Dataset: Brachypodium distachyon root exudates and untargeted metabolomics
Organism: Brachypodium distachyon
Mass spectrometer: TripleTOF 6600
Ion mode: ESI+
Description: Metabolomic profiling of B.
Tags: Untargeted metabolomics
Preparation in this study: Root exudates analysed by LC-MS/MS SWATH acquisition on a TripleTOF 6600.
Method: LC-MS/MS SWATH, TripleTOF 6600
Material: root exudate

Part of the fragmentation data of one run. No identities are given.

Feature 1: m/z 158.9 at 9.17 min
79.0 [100]
64.0 [60]
61.0 [15]
63.0 [6]
119.9 [6]
58.1 [5]
81.0 [5]
57.9 [5]
100.1 [4]
135.9 [4]
62.0 [4]
70.1 [4]
120.9 [4]
130.1 [3]
66.0 [2]
80.0 [2]

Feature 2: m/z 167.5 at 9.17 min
120.1 [100]
103.1 [60]
57.9 [34]
77.0 [25]
59.9 [15]
120.9 [14]
91.1 [10]
119.9 [8]
153.9 [7]
135.9 [6]
90.9 [6]
121.1 [6]
82.5 [6]
93.1 [5]
104.1 [5]
122.9 [4]
79.1 [4]
90.0 [4]
137.9 [4]
92.9 [3]
118.1 [3]
72.9 [3]
105.9 [3]
85.0 [3]
82.0 [2]
56.0 [2]
63.0 [2]
79.0 [2]
164.0 [2]
121.9 [2]
140.0 [2]

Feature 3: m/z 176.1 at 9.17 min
74.1 [100]
101.0 [47]
130.1 [41]
135.0 [23]
174.1 [22]
56.0 [17]
79.0 [10]
173.1 [10]
132.0 [10]
123.1 [8]
145.1 [7]
57.1 [7]
56.9 [6]
158.1 [6]
81.1 [5]
131.1 [5]
72.9 [5]
101.9 [4]
77.0 [4]
104.0 [4]
55.9 [4]
146.1 [4]
103.1 [3]
128.0 [3]
102.9 [3]
57.9 [3]
85.1 [3]
102.0 [3]
75.1 [3]
157.1 [3]
132.9 [2]
118.9 [2]
70.1 [2]
129.1 [2]
67.1 [2]
121.9 [2]

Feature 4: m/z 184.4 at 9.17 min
174.0 [100]
79.0 [20]
131.0 [19]
119.0 [17]
103.0 [14]
91.1 [12]
102.0 [11]
175.0 [11]
108.0 [10]
117.0 [9]
56.0 [9]
136.1 [7]
85.0 [7]
147.0 [7]
102.9 [7]
179.0 [7]
123.0 [6]
182.0 [6]
101.0 [6]
103.0 [6]
103.9 [6]
119.0 [6]
57.9 [5]
104.9 [5]
95.0 [5]
126.5 [5]
70.1 [5]
135.0 [5]
145.0 [4]
72.9 [3]
100.1 [3]
61.0 [3]
86.1 [3]
132.0 [3]
148.5 [3]
119.1 [3]

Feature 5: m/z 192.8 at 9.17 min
100.1 [100]
114.1 [30]
70.1 [23]
190.0 [15]
152.0 [14]
56.0 [13]
86.1 [11]
118.9 [9]
176.0 [7]
174.0 [7]
108.0 [6]
87.1 [6]
79.0 [6]
86.1 [5]
100.9 [5]
175.0 [5]
72.9 [5]
134.0 [4]
61.0 [4]
57.1 [4]
119.9 [3]
84.1 [3]
72.1 [3]
101.1 [2]
146.9 [2]

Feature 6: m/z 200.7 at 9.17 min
86.1 [100]
132.1 [39]
100.1 [20]
197.1 [19]
135.9 [14]
198.1 [13]
101.1 [11]
120.9 [8]
57.9 [7]
119.9 [6]
137.9 [5]
70.1 [4]
164.0 [4]
115.1 [4]
72.9 [3]
56.0 [3]
79.0 [3]
59.9 [3]
114.1 [3]
87.1 [2]
122.9 [2]

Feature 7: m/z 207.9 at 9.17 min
79.0 [100]
208.0 [67]
86.1 [60]
126.0 [55]
87.1 [39]
196.1 [22]
128.0 [21]
128.0 [20]
64.0 [19]
56.0 [18]
135.9 [18]
162.1 [18]
162.0 [16]
174.0 [16]
205.9 [16]
57.9 [15]
70.1 [15]
149.1 [14]
85.0 [13]
100.1 [13]
133.1 [13]
134.0 [12]
99.0 [12]
135.0 [12]
193.9 [12]
100.0 [12]
132.1 [11]
134.9 [11]
119.9 [10]
72.9 [10]
163.9 [10]
118.1 [10]
130.1 [10]
61.0 [9]
121.1 [9]
164.1 [9]

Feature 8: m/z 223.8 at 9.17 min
130.1 [100]
158.1 [86]
132.0 [67]
178.1 [48]
175.1 [40]
157.1 [27]
135.0 [21]
103.0 [14]
161.0 [12]
131.1 [10]
159.1 [9]
133.0 [7]
147.0 [7]
104.0 [6]
176.1 [5]
179.1 [4]
103.1 [4]
134.0 [4]
136.0 [2]
70.1 [2]
142.9 [2]

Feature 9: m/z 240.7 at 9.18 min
164.0 [100]
149.0 [87]
146.1 [38]
166.0 [21]
86.1 [21]
118.1 [21]
196.1 [21]
83.1 [20]
218.0 [19]
102.1 [16]
202.1 [16]
84.0 [15]
165.0 [14]
151.0 [14]
136.1 [14]
86.0 [13]
120.1 [12]
150.0 [12]
174.1 [12]
141.1 [11]
145.0 [11]
132.0 [7]
168.9 [7]
152.1 [7]
166.1 [7]
120.0 [7]
110.0 [7]
113.1 [6]
81.1 [5]
123.1 [5]
100.1 [5]
132.1 [5]
84.1 [5]
174.0 [5]
94.1 [5]
132.1 [4]

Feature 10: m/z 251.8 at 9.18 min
170.9 [100]
168.9 [89]
196.1 [60]
218.0 [58]
153.9 [57]
172.9 [51]
134.9 [45]
155.9 [38]
119.9 [33]
136.1 [31]
166.1 [27]
141.1 [24]
234.0 [22]
174.0 [20]
140.9 [17]
110.0 [16]
113.1 [14]
120.9 [14]
121.9 [13]
174.9 [11]
157.9 [11]
136.9 [9]
219.0 [8]
212.1 [8]
100.1 [8]
220.0 [8]
122.9 [7]
187.1 [7]
169.9 [7]
86.1 [6]
90.9 [6]
114.1 [6]
69.1 [6]
104.9 [5]
87.1 [5]
70.1 [5]

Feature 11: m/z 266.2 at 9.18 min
84.0 [100]
86.1 [82]
242.1 [69]
197.1 [60]
132.1 [52]
83.1 [42]
181.0 [41]
117.0 [38]
196.1 [29]
243.1 [24]
129.1 [14]
133.9 [14]
196.1 [14]
101.9 [12]
118.9 [11]
166.0 [10]
183.0 [10]
197.0 [10]
102.0 [10]
56.0 [9]
198.1 [9]
134.9 [8]
118.0 [8]
158.1 [7]
180.0 [6]
119.0 [6]
100.1 [6]
195.9 [6]
182.0 [5]
87.1 [5]
137.0 [5]
79.0 [5]
130.1 [5]
141.1 [4]
250.0 [4]
143.1 [4]

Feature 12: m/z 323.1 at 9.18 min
136.1 [100]
182.1 [50]
247.1 [48]
143.1 [45]
165.1 [38]
196.1 [37]
86.1 [36]
84.0 [34]
164.0 [30]
218.0 [18]
252.0 [17]
180.0 [16]
152.9 [16]
148.1 [15]
123.0 [14]
170.9 [14]
234.0 [12]
250.0 [12]
119.0 [12]
293.1 [11]
202.1 [11]
172.9 [9]
137.1 [9]
147.0 [9]
130.0 [8]
102.1 [8]
242.0 [8]
213.1 [7]
248.1 [7]
70.1 [7]
149.0 [7]
254.0 [7]
99.0 [6]
134.9 [6]
166.0 [5]
100.1 [5]
